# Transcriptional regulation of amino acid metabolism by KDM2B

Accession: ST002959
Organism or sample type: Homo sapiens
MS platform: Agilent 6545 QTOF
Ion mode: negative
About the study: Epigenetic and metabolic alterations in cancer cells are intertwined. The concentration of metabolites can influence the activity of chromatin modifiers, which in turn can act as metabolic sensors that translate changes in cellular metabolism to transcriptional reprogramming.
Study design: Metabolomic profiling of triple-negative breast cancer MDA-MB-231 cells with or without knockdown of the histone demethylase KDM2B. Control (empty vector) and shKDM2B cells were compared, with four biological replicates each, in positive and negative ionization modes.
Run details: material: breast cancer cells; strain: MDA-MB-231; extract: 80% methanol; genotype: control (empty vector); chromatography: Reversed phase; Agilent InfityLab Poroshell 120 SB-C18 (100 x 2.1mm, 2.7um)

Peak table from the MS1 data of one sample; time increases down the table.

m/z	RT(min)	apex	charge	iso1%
380.004	1.41	3.3e5	-	-
192.033	1.41	3.2e5	-	-
189.020	1.41	3.0e5	-	-
579.029	1.41	3.0e5	-	-
538.031	1.41	3.0e5	2	46
243.027	1.41	2.8e5	-	-
386.017	1.41	2.2e5	-	-
498.979	1.41	2.0e5	-	-
158.013	1.41	1.8e5	-	-
456.076	1.41	1.7e5	2	37
573.951	1.41	1.5e5	-	-
487.988	1.41	1.5e5	-	-
382.000	1.41	1.2e5	-	-
256.960	1.41	1.2e5	-	-
420.022	1.41	1.2e5	-	-
476.023	1.41	1.1e5	-	-
290.089	1.41	9.2e4	-	-
188.024	1.41	9.0e4	-	-
643.959	1.41	9.0e4	-	-
465.982	1.41	8.9e4	-	-
627.923	1.41	8.1e4	-	-
438.083	1.41	8.0e4	-	-
424.007	1.41	7.2e4	-	-
554.010	1.41	7.1e4	-	-
793.039	1.41	6.1e4	-	-
954.998	1.42	3.6e5	1	26
132.029	1.42	3.3e5	-	-
933.018	1.42	3.1e5	1	26
580.048	1.42	3.0e5	-	-
976.983	1.42	2.6e5	-	-
119.034	1.42	2.5e5	-	-
207.050	1.42	2.5e5	-	-
919.000	1.42	2.4e5	-	-
616.024	1.42	1.9e5	-	-
749.076	1.42	1.8e5	-	-
771.056	1.42	1.4e5	-	-
517.968	1.42	8.4e4	-	-
973.009	1.42	6.9e4	-	-
1007.077	1.42	6.5e4	-	-
761.480	1.42	5.6e4	-	-
